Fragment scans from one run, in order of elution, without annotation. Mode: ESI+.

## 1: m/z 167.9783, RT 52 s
peak_mz 84.9576 y 24; peak_mz 98.9518 y 23; peak_mz 102.9704 y 25; peak_mz 116.9680 y 26; peak_mz 141.9874 y 28; peak_mz 143.9994 y 26; peak_mz 151.0984 y 27; peak_mz 156.0804 y 24; peak_mz 166.0050 y 22; peak_mz 167.9797 y 100

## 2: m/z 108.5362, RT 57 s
peak_mz 93.0437 y 100; peak_mz 97.0258 y 86; peak_mz 97.9886 y 74; peak_mz 100.0839 y 47; peak_mz 101.9764 y 16; peak_mz 105.0225 y 72

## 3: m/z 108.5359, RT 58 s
peak_mz 77.9959 y 50; peak_mz 86.0073 y 74; peak_mz 87.0030 y 100; peak_mz 88.0214 y 35; peak_mz 97.9413 y 39; peak_mz 97.9904 y 35; peak_mz 99.0106 y 52

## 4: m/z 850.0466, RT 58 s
peak_mz 299.9245 y 39; peak_mz 481.6695 y 32; peak_mz 539.2833 y 32; peak_mz 630.6986 y 33; peak_mz 666.3905 y 36; peak_mz 693.9968 y 35; peak_mz 716.8060 y 30; peak_mz 808.0070 y 100; peak_mz 808.9886 y 49; peak_mz 850.0436 y 42

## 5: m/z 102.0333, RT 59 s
peak_mz 79.0166 y 62; peak_mz 79.0600 y 6; peak_mz 79.0935 y 3; peak_mz 84.9567 y 11; peak_mz 88.0212 y 100; peak_mz 88.0978 y 4; peak_mz 88.9902 y 3; peak_mz 91.9344 y 9; peak_mz 97.0285 y 26; peak_mz 100.0359 y 13

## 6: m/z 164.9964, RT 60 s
peak_mz 80.9432 y 25; peak_mz 101.9641 y 33; peak_mz 104.0546 y 38; peak_mz 114.0364 y 43; peak_mz 124.0876 y 84; peak_mz 139.9784 y 32; peak_mz 141.9806 y 100; peak_mz 143.8770 y 30; peak_mz 147.9646 y 34; peak_mz 147.9912 y 45

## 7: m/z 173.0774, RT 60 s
peak_mz 83.9489 y 32; peak_mz 90.9743 y 39; peak_mz 110.0131 y 30; peak_mz 114.0901 y 96; peak_mz 125.9637 y 36; peak_mz 125.9884 y 30; peak_mz 128.1420 y 32; peak_mz 149.9641 y 28; peak_mz 155.1132 y 56; peak_mz 173.0769 y 100

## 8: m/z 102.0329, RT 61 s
peak_mz 79.0175 y 67; peak_mz 79.1094 y 5; peak_mz 80.9879 y 7; peak_mz 84.9579 y 11; peak_mz 88.0217 y 100; peak_mz 88.9339 y 5; peak_mz 91.0216 y 16; peak_mz 97.0253 y 34; peak_mz 100.0309 y 19; peak_mz 100.0617 y 5

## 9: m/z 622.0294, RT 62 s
peak_mz 229.9297 y 18; peak_mz 271.9345 y 13; peak_mz 391.9705 y 16; peak_mz 405.8122 y 17; peak_mz 424.8340 y 17; peak_mz 438.3564 y 17; peak_mz 455.9855 y 19; peak_mz 537.1422 y 13; peak_mz 540.0040 y 28; peak_mz 622.0329 y 100

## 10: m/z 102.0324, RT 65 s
peak_mz 79.0163 y 73; peak_mz 84.9686 y 30; peak_mz 87.9393 y 17; peak_mz 88.0230 y 100; peak_mz 88.1090 y 8; peak_mz 88.1221 y 11; peak_mz 91.0319 y 27; peak_mz 92.0794 y 14; peak_mz 97.0286 y 68; peak_mz 100.0311 y 20

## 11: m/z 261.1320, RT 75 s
peak_mz 143.9917 y 20; peak_mz 144.9910 y 20; peak_mz 163.0064 y 27; peak_mz 165.9386 y 25; peak_mz 178.9993 y 18; peak_mz 204.9419 y 22; peak_mz 220.9927 y 19; peak_mz 221.0459 y 25; peak_mz 227.0182 y 21; peak_mz 261.1335 y 100

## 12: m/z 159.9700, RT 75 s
peak_mz 97.9683 y 85; peak_mz 112.9712 y 45; peak_mz 113.9644 y 50; peak_mz 118.9440 y 56; peak_mz 119.0177 y 71; peak_mz 136.9466 y 50; peak_mz 137.9606 y 45; peak_mz 139.9880 y 39; peak_mz 141.9587 y 100; peak_mz 143.9941 y 41

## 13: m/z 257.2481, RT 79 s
peak_mz 89.0560 y 37; peak_mz 152.9962 y 52; peak_mz 168.9952 y 40; peak_mz 176.9569 y 27; peak_mz 183.0519 y 39; peak_mz 216.0610 y 28; peak_mz 218.9232 y 28; peak_mz 227.9748 y 28; peak_mz 240.1591 y 33; peak_mz 257.2462 y 100

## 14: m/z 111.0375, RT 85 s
peak_mz 79.0160 y 44; peak_mz 82.0327 y 31; peak_mz 88.0221 y 100; peak_mz 90.0040 y 38; peak_mz 91.0236 y 53; peak_mz 96.0106 y 42; peak_mz 97.0290 y 96; peak_mz 98.9907 y 29; peak_mz 99.0105 y 66; peak_mz 102.0324 y 15

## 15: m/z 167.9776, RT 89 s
peak_mz 84.9583 y 38; peak_mz 116.9639 y 38; peak_mz 125.9871 y 53; peak_mz 143.9955 y 17; peak_mz 144.9978 y 23; peak_mz 146.0280 y 18; peak_mz 149.9675 y 20; peak_mz 155.9862 y 31; peak_mz 164.9891 y 19; peak_mz 167.9785 y 100

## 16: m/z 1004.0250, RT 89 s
peak_mz 459.7157 y 13; peak_mz 492.3530 y 19; peak_mz 640.9305 y 12; peak_mz 654.6282 y 12; peak_mz 713.2705 y 16; peak_mz 776.1553 y 17; peak_mz 867.7473 y 17; peak_mz 939.8767 y 12; peak_mz 943.9888 y 100; peak_mz 944.9890 y 39

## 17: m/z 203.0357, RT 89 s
peak_mz 97.0989 y 51; peak_mz 111.1170 y 72; peak_mz 130.9595 y 57; peak_mz 143.9979 y 62; peak_mz 144.1062 y 58; peak_mz 160.9682 y 100; peak_mz 162.0129 y 66; peak_mz 180.0257 y 77; peak_mz 183.9783 y 61; peak_mz 184.9612 y 54

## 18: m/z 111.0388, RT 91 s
peak_mz 87.0021 y 92; peak_mz 88.0225 y 100; peak_mz 97.0304 y 43; peak_mz 98.0160 y 53; peak_mz 99.0107 y 72; peak_mz 109.0248 y 43

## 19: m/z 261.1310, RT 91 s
peak_mz 101.0587 y 60; peak_mz 124.0786 y 45; peak_mz 143.9973 y 72; peak_mz 162.0083 y 100; peak_mz 202.1167 y 45; peak_mz 203.0349 y 59; peak_mz 216.9355 y 47; peak_mz 230.0144 y 45; peak_mz 236.2435 y 43; peak_mz 261.1282 y 90

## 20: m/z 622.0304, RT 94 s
peak_mz 149.9956 y 28; peak_mz 244.9272 y 30; peak_mz 252.9917 y 31; peak_mz 274.9308 y 28; peak_mz 349.9607 y 29; peak_mz 352.9536 y 26; peak_mz 414.3917 y 37; peak_mz 475.9909 y 30; peak_mz 527.8013 y 31; peak_mz 622.0311 y 100

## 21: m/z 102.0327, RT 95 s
peak_mz 79.0138 y 89; peak_mz 86.9500 y 3; peak_mz 88.0232 y 100; peak_mz 96.0768 y 10; peak_mz 97.0294 y 44

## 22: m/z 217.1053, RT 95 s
peak_mz 116.9722 y 16; peak_mz 131.0070 y 28; peak_mz 136.0357 y 34; peak_mz 158.0887 y 16; peak_mz 170.9803 y 15; peak_mz 177.9788 y 19; peak_mz 178.0451 y 22; peak_mz 193.9581 y 23; peak_mz 194.9456 y 22; peak_mz 217.1042 y 100

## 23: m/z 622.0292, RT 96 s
peak_mz 208.9744 y 18; peak_mz 227.9271 y 19; peak_mz 246.9223 y 17; peak_mz 252.9287 y 17; peak_mz 370.9611 y 16; peak_mz 391.9628 y 18; peak_mz 481.4724 y 19; peak_mz 482.3889 y 19; peak_mz 547.9043 y 21; peak_mz 622.0296 y 100

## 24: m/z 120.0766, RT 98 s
peak_mz 84.9613 y 85; peak_mz 97.0278 y 100; peak_mz 97.9884 y 38; peak_mz 101.9481 y 34; peak_mz 102.9694 y 80; peak_mz 106.0334 y 64; peak_mz 114.9620 y 23; peak_mz 115.1283 y 4; peak_mz 116.0025 y 8; peak_mz 116.9681 y 10

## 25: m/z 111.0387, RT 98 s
peak_mz 84.9942 y 42; peak_mz 87.0021 y 38; peak_mz 88.0213 y 100; peak_mz 90.0644 y 9; peak_mz 96.0081 y 53; peak_mz 97.0048 y 19; peak_mz 97.0262 y 67; peak_mz 98.0907 y 10; peak_mz 99.0129 y 38; peak_mz 100.0857 y 26

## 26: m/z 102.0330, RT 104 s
peak_mz 78.9947 y 25; peak_mz 79.0180 y 48; peak_mz 80.0105 y 5; peak_mz 88.0223 y 100; peak_mz 90.1212 y 14; peak_mz 97.0291 y 48; peak_mz 100.0321 y 23; peak_mz 100.1336 y 7

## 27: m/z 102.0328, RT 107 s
peak_mz 79.0170 y 55; peak_mz 82.0183 y 16; peak_mz 88.0226 y 100; peak_mz 97.0269 y 38

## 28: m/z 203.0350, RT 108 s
peak_mz 87.0428 y 49; peak_mz 97.9371 y 46; peak_mz 97.9863 y 49; peak_mz 133.9936 y 57; peak_mz 141.9754 y 49; peak_mz 143.9968 y 73; peak_mz 162.0056 y 100; peak_mz 162.9909 y 66; peak_mz 179.0016 y 60; peak_mz 180.0236 y 60

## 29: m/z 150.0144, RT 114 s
peak_mz 84.9629 y 49; peak_mz 90.0868 y 15; peak_mz 90.9741 y 55; peak_mz 131.0683 y 40; peak_mz 131.9308 y 64; peak_mz 132.0048 y 100; peak_mz 139.9804 y 40; peak_mz 150.0154 y 87

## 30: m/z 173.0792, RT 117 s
peak_mz 88.0140 y 51; peak_mz 91.0579 y 54; peak_mz 111.0396 y 41; peak_mz 132.9786 y 46; peak_mz 144.9644 y 56; peak_mz 148.9751 y 38; peak_mz 149.9412 y 47; peak_mz 150.0123 y 53; peak_mz 151.0132 y 53; peak_mz 173.0811 y 100

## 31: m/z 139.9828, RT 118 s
peak_mz 82.0250 y 23; peak_mz 97.0287 y 18; peak_mz 98.0160 y 11; peak_mz 98.9575 y 35; peak_mz 111.0249 y 12; peak_mz 114.9834 y 14; peak_mz 116.9658 y 61; peak_mz 121.9696 y 32; peak_mz 125.9661 y 10; peak_mz 139.9823 y 100

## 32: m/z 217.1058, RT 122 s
peak_mz 128.9580 y 27; peak_mz 143.9963 y 34; peak_mz 159.9718 y 18; peak_mz 175.9425 y 26; peak_mz 191.0069 y 20; peak_mz 194.9814 y 35; peak_mz 198.9744 y 20; peak_mz 199.1259 y 19; peak_mz 199.9460 y 19; peak_mz 217.1064 y 100

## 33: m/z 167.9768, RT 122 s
peak_mz 84.9592 y 18; peak_mz 98.9538 y 18; peak_mz 116.9688 y 23; peak_mz 121.9723 y 21; peak_mz 125.9835 y 24; peak_mz 141.0551 y 14; peak_mz 144.9573 y 29; peak_mz 149.9612 y 15; peak_mz 164.9866 y 15; peak_mz 167.9765 y 100

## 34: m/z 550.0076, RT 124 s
peak_mz 115.9607 y 42; peak_mz 231.8628 y 34; peak_mz 263.8542 y 39; peak_mz 453.9306 y 34; peak_mz 482.0342 y 38; peak_mz 509.9667 y 40; peak_mz 518.9964 y 38; peak_mz 526.9895 y 100; peak_mz 527.9969 y 76; peak_mz 536.9890 y 34

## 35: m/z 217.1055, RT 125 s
peak_mz 85.0344 y 19; peak_mz 143.9938 y 24; peak_mz 162.0062 y 24; peak_mz 166.9129 y 17; peak_mz 177.9762 y 28; peak_mz 180.9459 y 17; peak_mz 193.9416 y 17; peak_mz 194.9396 y 25; peak_mz 200.0076 y 23; peak_mz 217.1046 y 100

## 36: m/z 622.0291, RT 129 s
peak_mz 86.0625 y 19; peak_mz 254.9215 y 15; peak_mz 269.9367 y 12; peak_mz 287.9501 y 12; peak_mz 351.9625 y 17; peak_mz 416.8362 y 12; peak_mz 496.8179 y 13; peak_mz 540.0276 y 15; peak_mz 565.2123 y 12; peak_mz 622.0284 y 100

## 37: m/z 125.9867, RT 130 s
peak_mz 84.9580 y 100; peak_mz 84.9758 y 41; peak_mz 94.8820 y 34; peak_mz 102.9724 y 90; peak_mz 107.0614 y 64; peak_mz 109.1015 y 38; peak_mz 110.9723 y 28; peak_mz 115.0301 y 62; peak_mz 124.0475 y 76; peak_mz 125.9893 y 37

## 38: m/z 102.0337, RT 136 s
peak_mz 79.0175 y 64; peak_mz 84.9612 y 6; peak_mz 85.0216 y 7; peak_mz 87.9448 y 7; peak_mz 88.0221 y 100; peak_mz 88.9058 y 6; peak_mz 90.0096 y 5; peak_mz 91.0254 y 14; peak_mz 97.0271 y 38; peak_mz 100.0283 y 8

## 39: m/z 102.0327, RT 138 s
peak_mz 79.0155 y 63; peak_mz 79.0793 y 3; peak_mz 80.0192 y 9; peak_mz 84.9568 y 22; peak_mz 88.0220 y 100; peak_mz 91.0273 y 14; peak_mz 92.0411 y 13; peak_mz 97.0288 y 72; peak_mz 98.0315 y 9; peak_mz 99.8748 y 15

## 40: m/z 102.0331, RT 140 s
peak_mz 79.0164 y 46; peak_mz 84.0454 y 7; peak_mz 84.9584 y 5; peak_mz 88.0225 y 100; peak_mz 89.9907 y 5; peak_mz 95.0156 y 2; peak_mz 97.0279 y 45; peak_mz 100.0292 y 21

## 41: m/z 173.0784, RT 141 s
peak_mz 84.9556 y 32; peak_mz 87.0446 y 52; peak_mz 101.9499 y 40; peak_mz 114.0915 y 86; peak_mz 125.9858 y 28; peak_mz 131.9279 y 34; peak_mz 132.0053 y 41; peak_mz 150.0101 y 19; peak_mz 153.9341 y 33; peak_mz 173.0775 y 100

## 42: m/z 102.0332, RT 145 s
peak_mz 79.0174 y 58; peak_mz 79.0417 y 8; peak_mz 83.0060 y 8; peak_mz 84.9574 y 10; peak_mz 88.0223 y 100; peak_mz 88.0771 y 11; peak_mz 91.0082 y 5; peak_mz 95.9695 y 14; peak_mz 97.0105 y 14; peak_mz 97.0277 y 87

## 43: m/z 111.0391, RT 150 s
peak_mz 79.0157 y 31; peak_mz 87.0037 y 56; peak_mz 88.0045 y 31; peak_mz 88.0242 y 48; peak_mz 91.9744 y 33; peak_mz 96.0106 y 28; peak_mz 97.0280 y 32; peak_mz 99.0138 y 100; peak_mz 99.9345 y 13; peak_mz 109.0205 y 26

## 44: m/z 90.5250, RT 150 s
peak_mz 79.0173 y 97; peak_mz 80.0317 y 8; peak_mz 87.9746 y 32; peak_mz 88.0225 y 100

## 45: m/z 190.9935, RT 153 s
peak_mz 98.9553 y 13; peak_mz 139.9843 y 18; peak_mz 148.9702 y 20; peak_mz 149.9689 y 22; peak_mz 163.0343 y 10; peak_mz 166.9798 y 11; peak_mz 167.9784 y 100; peak_mz 168.9766 y 27; peak_mz 169.9710 y 15; peak_mz 172.0995 y 11

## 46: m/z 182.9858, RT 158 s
peak_mz 97.9700 y 55; peak_mz 113.9657 y 34; peak_mz 114.9620 y 30; peak_mz 141.9576 y 100; peak_mz 142.9913 y 29; peak_mz 149.9788 y 36; peak_mz 157.9765 y 32; peak_mz 158.9844 y 36; peak_mz 159.9706 y 75; peak_mz 160.9758 y 28

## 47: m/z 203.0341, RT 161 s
peak_mz 97.9924 y 55; peak_mz 109.1038 y 35; peak_mz 115.9768 y 29; peak_mz 143.9981 y 34; peak_mz 162.0114 y 100; peak_mz 163.0013 y 28; peak_mz 163.9443 y 26; peak_mz 175.9533 y 32; peak_mz 176.9357 y 35; peak_mz 180.0208 y 31

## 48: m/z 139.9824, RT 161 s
peak_mz 80.9471 y 41; peak_mz 82.0253 y 58; peak_mz 98.9555 y 21; peak_mz 116.9672 y 30; peak_mz 117.9658 y 25; peak_mz 118.9981 y 31; peak_mz 126.0441 y 5; peak_mz 131.9807 y 25; peak_mz 139.9823 y 100

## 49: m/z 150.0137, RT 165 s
peak_mz 97.9900 y 67; peak_mz 105.0280 y 91; peak_mz 116.9655 y 28; peak_mz 128.0155 y 91; peak_mz 131.0749 y 86; peak_mz 131.9301 y 70; peak_mz 132.0030 y 98; peak_mz 132.0738 y 100; peak_mz 146.0308 y 98

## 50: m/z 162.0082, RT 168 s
peak_mz 84.9538 y 31; peak_mz 102.9986 y 45; peak_mz 104.0667 y 32; peak_mz 122.0207 y 31; peak_mz 137.0650 y 54; peak_mz 138.9944 y 47; peak_mz 139.9828 y 80; peak_mz 143.9977 y 100; peak_mz 144.9927 y 32; peak_mz 154.0551 y 42

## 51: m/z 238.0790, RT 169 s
peak_mz 97.9666 y 41; peak_mz 127.8696 y 38; peak_mz 129.9577 y 40; peak_mz 161.9997 y 27; peak_mz 168.9792 y 26; peak_mz 197.0075 y 31; peak_mz 205.1463 y 27; peak_mz 219.1045 y 33; peak_mz 220.9624 y 34; peak_mz 238.0800 y 100

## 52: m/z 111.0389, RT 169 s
peak_mz 79.0177 y 48; peak_mz 87.0019 y 99; peak_mz 88.0238 y 74; peak_mz 91.0253 y 66; peak_mz 96.0105 y 44; peak_mz 97.0293 y 100; peak_mz 99.0129 y 73; peak_mz 108.0242 y 46

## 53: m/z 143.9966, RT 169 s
peak_mz 84.9586 y 95; peak_mz 102.9683 y 57; peak_mz 103.0813 y 57; peak_mz 116.9657 y 52; peak_mz 122.0251 y 52; peak_mz 125.9858 y 100; peak_mz 135.0104 y 38; peak_mz 143.9974 y 49

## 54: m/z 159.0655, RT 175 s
peak_mz 97.9696 y 32; peak_mz 99.0481 y 31; peak_mz 106.9940 y 26; peak_mz 116.9853 y 25; peak_mz 131.9715 y 27; peak_mz 138.0258 y 35; peak_mz 141.9613 y 54; peak_mz 153.0624 y 27; peak_mz 156.0382 y 42; peak_mz 159.0641 y 100

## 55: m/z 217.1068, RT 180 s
peak_mz 77.9958 y 16; peak_mz 150.0128 y 22; peak_mz 158.9148 y 6; peak_mz 166.7974 y 2; peak_mz 171.0871 y 28; peak_mz 174.1118 y 13; peak_mz 194.9509 y 9; peak_mz 194.9703 y 12; peak_mz 212.9565 y 14; peak_mz 217.1060 y 100

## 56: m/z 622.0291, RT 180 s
peak_mz 204.9700 y 33; peak_mz 227.9314 y 40; peak_mz 326.8569 y 30; peak_mz 442.4831 y 29; peak_mz 446.7171 y 36; peak_mz 460.4827 y 28; peak_mz 540.0146 y 32; peak_mz 561.5540 y 32; peak_mz 562.0488 y 32; peak_mz 622.0306 y 100

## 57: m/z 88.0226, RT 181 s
peak_mz 87.0013 y 100; peak_mz 88.0250 y 77

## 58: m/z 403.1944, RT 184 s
peak_mz 185.1149 y 100; peak_mz 186.1137 y 39; peak_mz 194.0716 y 32; peak_mz 271.9342 y 31; peak_mz 276.9107 y 40; peak_mz 300.8367 y 33; peak_mz 300.9229 y 28; peak_mz 378.3956 y 29; peak_mz 385.2173 y 28; peak_mz 394.6631 y 35

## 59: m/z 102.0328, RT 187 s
peak_mz 79.0161 y 52; peak_mz 79.0829 y 7; peak_mz 85.0253 y 22; peak_mz 88.0218 y 100; peak_mz 91.0236 y 24; peak_mz 97.0266 y 64; peak_mz 99.8748 y 11; peak_mz 100.0319 y 34

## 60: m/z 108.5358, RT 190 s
peak_mz 77.9992 y 68; peak_mz 86.0052 y 46; peak_mz 87.0020 y 53; peak_mz 97.0271 y 100; peak_mz 99.0143 y 61; peak_mz 106.0373 y 58

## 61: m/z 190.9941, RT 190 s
peak_mz 105.9615 y 22; peak_mz 107.9581 y 23; peak_mz 125.9881 y 23; peak_mz 130.0870 y 27; peak_mz 139.9806 y 33; peak_mz 149.9632 y 36; peak_mz 149.9859 y 27; peak_mz 167.9774 y 100; peak_mz 172.9776 y 22; peak_mz 174.9916 y 24

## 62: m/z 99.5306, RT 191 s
peak_mz 87.0021 y 44; peak_mz 88.0236 y 59; peak_mz 97.0272 y 100

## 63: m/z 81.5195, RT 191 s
peak_mz 79.0166 y 100

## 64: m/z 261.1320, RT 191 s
peak_mz 143.9977 y 62; peak_mz 162.0116 y 42; peak_mz 178.9962 y 48; peak_mz 203.0321 y 58; peak_mz 219.9589 y 38; peak_mz 221.0451 y 48; peak_mz 237.9667 y 46; peak_mz 239.0451 y 32; peak_mz 249.1014 y 36; peak_mz 261.1335 y 100

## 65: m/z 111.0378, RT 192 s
peak_mz 79.0158 y 33; peak_mz 81.8976 y 35; peak_mz 87.0021 y 36; peak_mz 88.0212 y 37; peak_mz 91.0007 y 25; peak_mz 97.0248 y 36; peak_mz 98.0611 y 15; peak_mz 99.0108 y 100; peak_mz 100.0080 y 24; peak_mz 100.0319 y 23

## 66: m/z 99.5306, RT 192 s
peak_mz 79.0162 y 62; peak_mz 79.0775 y 8; peak_mz 88.0199 y 34; peak_mz 97.0290 y 100

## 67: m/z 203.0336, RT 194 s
peak_mz 84.9629 y 61; peak_mz 130.0642 y 56; peak_mz 144.0000 y 75; peak_mz 160.9789 y 42; peak_mz 162.0070 y 100; peak_mz 163.0109 y 57; peak_mz 179.1024 y 51; peak_mz 180.0162 y 76; peak_mz 181.0099 y 44; peak_mz 190.0433 y 42

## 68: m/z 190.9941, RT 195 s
peak_mz 87.0446 y 28; peak_mz 121.9702 y 28; peak_mz 131.9531 y 23; peak_mz 143.9961 y 27; peak_mz 149.9634 y 36; peak_mz 151.0518 y 23; peak_mz 154.9645 y 24; peak_mz 167.9771 y 100; peak_mz 168.0018 y 26; peak_mz 180.9619 y 28

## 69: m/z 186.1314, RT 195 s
peak_mz 143.0814 y 57; peak_mz 143.9985 y 56; peak_mz 146.9625 y 48; peak_mz 160.0596 y 48; peak_mz 162.0108 y 67; peak_mz 163.1109 y 100; peak_mz 167.9805 y 67; peak_mz 180.9325 y 53; peak_mz 181.9555 y 72; peak_mz 186.1305 y 98

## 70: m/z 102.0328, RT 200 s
peak_mz 79.0167 y 52; peak_mz 80.0138 y 20; peak_mz 84.9593 y 14; peak_mz 88.0225 y 100; peak_mz 89.0257 y 4; peak_mz 96.9968 y 10; peak_mz 97.0287 y 47; peak_mz 99.0262 y 11; peak_mz 100.0318 y 18; peak_mz 102.0323 y 12

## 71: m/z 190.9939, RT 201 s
peak_mz 87.0428 y 33; peak_mz 122.9956 y 24; peak_mz 139.0038 y 25; peak_mz 148.9431 y 29; peak_mz 149.9642 y 55; peak_mz 166.9796 y 43; peak_mz 167.9766 y 100; peak_mz 168.9767 y 27; peak_mz 189.1210 y 32; peak_mz 190.9930 y 25

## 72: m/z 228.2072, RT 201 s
peak_mz 97.9902 y 28; peak_mz 144.9712 y 36; peak_mz 157.9913 y 48; peak_mz 166.7973 y 32; peak_mz 183.1483 y 41; peak_mz 185.9843 y 41; peak_mz 192.0606 y 29; peak_mz 205.0182 y 45; peak_mz 216.9820 y 65; peak_mz 228.2055 y 100

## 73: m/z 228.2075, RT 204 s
peak_mz 91.9917 y 57; peak_mz 113.9601 y 71; peak_mz 126.9475 y 84; peak_mz 133.1000 y 94; peak_mz 135.0430 y 98; peak_mz 182.0041 y 57; peak_mz 186.9538 y 75; peak_mz 200.0248 y 82; peak_mz 205.0613 y 100; peak_mz 228.2058 y 90

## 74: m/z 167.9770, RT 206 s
peak_mz 84.9601 y 37; peak_mz 125.0373 y 41; peak_mz 125.9875 y 50; peak_mz 126.9924 y 32; peak_mz 139.9815 y 28; peak_mz 143.9964 y 28; peak_mz 151.0966 y 32; peak_mz 153.0059 y 30; peak_mz 162.0077 y 32; peak_mz 167.9777 y 100

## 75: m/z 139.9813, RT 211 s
peak_mz 82.0249 y 41; peak_mz 97.0666 y 49; peak_mz 97.0833 y 43; peak_mz 97.9952 y 51; peak_mz 116.9661 y 96; peak_mz 117.0306 y 62; peak_mz 121.9772 y 26; peak_mz 139.9817 y 100

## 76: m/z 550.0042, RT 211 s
peak_mz 133.9732 y 68; peak_mz 193.0792 y 58; peak_mz 320.9501 y 63; peak_mz 458.3657 y 73; peak_mz 509.9959 y 74; peak_mz 511.0066 y 66; peak_mz 519.0134 y 65; peak_mz 526.9855 y 100; peak_mz 527.5038 y 75; peak_mz 531.4999 y 61

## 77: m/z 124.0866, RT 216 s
peak_mz 78.0379 y 4; peak_mz 88.0176 y 39; peak_mz 97.0279 y 52; peak_mz 100.0356 y 50; peak_mz 101.0387 y 37; peak_mz 106.9916 y 13; peak_mz 124.0860 y 100

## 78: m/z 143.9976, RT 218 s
peak_mz 83.0207 y 34; peak_mz 84.0437 y 61; peak_mz 84.9583 y 91; peak_mz 116.9638 y 47; peak_mz 122.0179 y 100; peak_mz 122.0494 y 41; peak_mz 125.9866 y 54; peak_mz 126.9766 y 61; peak_mz 126.9923 y 35; peak_mz 143.9943 y 54

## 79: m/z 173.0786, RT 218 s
peak_mz 114.0902 y 80; peak_mz 115.0920 y 33; peak_mz 131.9304 y 59; peak_mz 132.0023 y 30; peak_mz 148.9797 y 4; peak_mz 149.9374 y 14; peak_mz 150.0128 y 35; peak_mz 151.9918 y 37; peak_mz 173.0802 y 100

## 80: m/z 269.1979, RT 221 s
peak_mz 117.9980 y 45; peak_mz 161.9871 y 57; peak_mz 186.1131 y 100; peak_mz 197.1658 y 42; peak_mz 201.0240 y 69; peak_mz 210.9014 y 47; peak_mz 225.9345 y 56; peak_mz 231.0676 y 46; peak_mz 233.1182 y 71; peak_mz 245.0637 y 39

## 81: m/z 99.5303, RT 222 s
peak_mz 79.0156 y 30; peak_mz 86.0162 y 65; peak_mz 88.0179 y 38; peak_mz 89.0500 y 9; peak_mz 97.0281 y 100

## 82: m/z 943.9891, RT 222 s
peak_mz 197.0659 y 51; peak_mz 254.0963 y 50; peak_mz 320.1337 y 40; peak_mz 380.1068 y 54; peak_mz 434.8164 y 38; peak_mz 510.5282 y 61; peak_mz 567.7891 y 48; peak_mz 584.7797 y 46; peak_mz 912.6453 y 41; peak_mz 943.9875 y 100

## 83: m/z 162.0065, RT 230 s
peak_mz 84.9612 y 57; peak_mz 101.9500 y 49; peak_mz 106.0865 y 61; peak_mz 128.0631 y 49; peak_mz 139.9811 y 100; peak_mz 140.0583 y 64; peak_mz 144.0010 y 49; peak_mz 145.1137 y 57; peak_mz 149.0621 y 47; peak_mz 162.0059 y 50

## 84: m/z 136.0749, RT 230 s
peak_mz 112.0241 y 30; peak_mz 113.0364 y 38; peak_mz 114.8744 y 3; peak_mz 118.9589 y 26; peak_mz 136.0735 y 100

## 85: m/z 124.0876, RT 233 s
peak_mz 82.0201 y 32; peak_mz 90.0154 y 17; peak_mz 91.0273 y 19; peak_mz 124.0873 y 100

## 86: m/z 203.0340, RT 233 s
peak_mz 102.9665 y 35; peak_mz 114.9961 y 41; peak_mz 143.9943 y 100; peak_mz 145.0241 y 31; peak_mz 160.9869 y 70; peak_mz 162.0079 y 30; peak_mz 163.0037 y 40; peak_mz 180.0202 y 55; peak_mz 181.0077 y 40; peak_mz 200.0952 y 35

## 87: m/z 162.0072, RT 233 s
peak_mz 84.9576 y 89; peak_mz 116.9703 y 41; peak_mz 121.9704 y 59; peak_mz 126.9431 y 46; peak_mz 137.0600 y 40; peak_mz 137.9885 y 41; peak_mz 139.9814 y 100; peak_mz 140.0256 y 44; peak_mz 151.0619 y 45; peak_mz 162.0095 y 65

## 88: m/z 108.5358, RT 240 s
peak_mz 87.0003 y 79; peak_mz 88.0204 y 86; peak_mz 92.0185 y 77; peak_mz 97.0265 y 100

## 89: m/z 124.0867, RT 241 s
peak_mz 79.0160 y 40; peak_mz 82.0256 y 30; peak_mz 82.9429 y 33; peak_mz 84.9595 y 18; peak_mz 88.0233 y 35; peak_mz 100.0342 y 51; peak_mz 104.9838 y 16; peak_mz 106.0704 y 40; peak_mz 124.0879 y 100

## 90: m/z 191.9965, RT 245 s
peak_mz 80.9450 y 34; peak_mz 107.9618 y 29; peak_mz 149.9398 y 23; peak_mz 149.9656 y 23; peak_mz 149.9812 y 30; peak_mz 150.0640 y 26; peak_mz 151.9550 y 29; peak_mz 167.9781 y 100; peak_mz 172.9603 y 24; peak_mz 174.9502 y 35

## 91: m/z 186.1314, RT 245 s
peak_mz 77.0059 y 12; peak_mz 99.0647 y 12; peak_mz 127.0947 y 23; peak_mz 128.0982 y 10; peak_mz 144.0042 y 12; peak_mz 145.1029 y 43; peak_mz 163.1153 y 100; peak_mz 164.1159 y 16; peak_mz 181.1268 y 50; peak_mz 186.1316 y 48

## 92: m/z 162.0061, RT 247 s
peak_mz 103.0634 y 42; peak_mz 114.9684 y 27; peak_mz 119.0177 y 29; peak_mz 126.9857 y 24; peak_mz 138.9867 y 30; peak_mz 139.9796 y 100; peak_mz 143.1627 y 34; peak_mz 143.9941 y 50; peak_mz 149.9741 y 25; peak_mz 162.0045 y 30

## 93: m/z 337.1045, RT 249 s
peak_mz 83.0860 y 39; peak_mz 151.9675 y 34; peak_mz 232.9307 y 42; peak_mz 241.9835 y 34; peak_mz 254.0974 y 42; peak_mz 263.9685 y 36; peak_mz 298.8960 y 36; peak_mz 307.0351 y 37; peak_mz 308.9996 y 38; peak_mz 337.1045 y 100

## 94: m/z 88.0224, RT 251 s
peak_mz 81.9555 y 73; peak_mz 86.0037 y 100

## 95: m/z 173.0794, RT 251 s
peak_mz 87.0413 y 26; peak_mz 89.9628 y 26; peak_mz 97.9926 y 18; peak_mz 113.9412 y 20; peak_mz 114.9686 y 20; peak_mz 116.0477 y 21; peak_mz 131.1167 y 18; peak_mz 132.0027 y 33; peak_mz 159.9974 y 21; peak_mz 173.0777 y 100

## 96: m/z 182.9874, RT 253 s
peak_mz 113.0600 y 30; peak_mz 113.9631 y 46; peak_mz 119.9610 y 25; peak_mz 141.9715 y 31; peak_mz 142.0729 y 30; peak_mz 156.1378 y 31; peak_mz 159.9700 y 100; peak_mz 160.1004 y 42; peak_mz 162.0104 y 38; peak_mz 179.0073 y 29

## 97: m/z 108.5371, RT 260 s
peak_mz 87.0013 y 75; peak_mz 96.0049 y 78; peak_mz 97.0255 y 78; peak_mz 98.0121 y 85; peak_mz 106.0334 y 100

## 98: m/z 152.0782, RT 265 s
peak_mz 108.0367 y 100; peak_mz 110.0089 y 77; peak_mz 133.9729 y 70; peak_mz 138.0269 y 92; peak_mz 138.0654 y 77; peak_mz 141.0648 y 71; peak_mz 141.9849 y 74; peak_mz 143.0126 y 86; peak_mz 150.0759 y 89; peak_mz 152.0808 y 98

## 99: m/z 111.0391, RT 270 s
peak_mz 87.0032 y 36; peak_mz 88.0219 y 57; peak_mz 97.0088 y 20; peak_mz 97.0274 y 65; peak_mz 97.9923 y 30; peak_mz 98.0219 y 33; peak_mz 99.0119 y 100; peak_mz 99.0758 y 9; peak_mz 100.0082 y 26; peak_mz 109.0289 y 58

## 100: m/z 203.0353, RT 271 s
peak_mz 84.9577 y 57; peak_mz 143.9955 y 100; peak_mz 144.0091 y 67; peak_mz 155.9839 y 70; peak_mz 156.9762 y 52; peak_mz 160.9953 y 45; peak_mz 162.0082 y 57; peak_mz 163.0018 y 55; peak_mz 180.0142 y 52; peak_mz 187.1200 y 55

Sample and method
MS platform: maXis
Method: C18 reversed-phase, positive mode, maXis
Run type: blank
Dataset: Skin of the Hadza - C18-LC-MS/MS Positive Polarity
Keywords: food, honey, plants, environment
Accession: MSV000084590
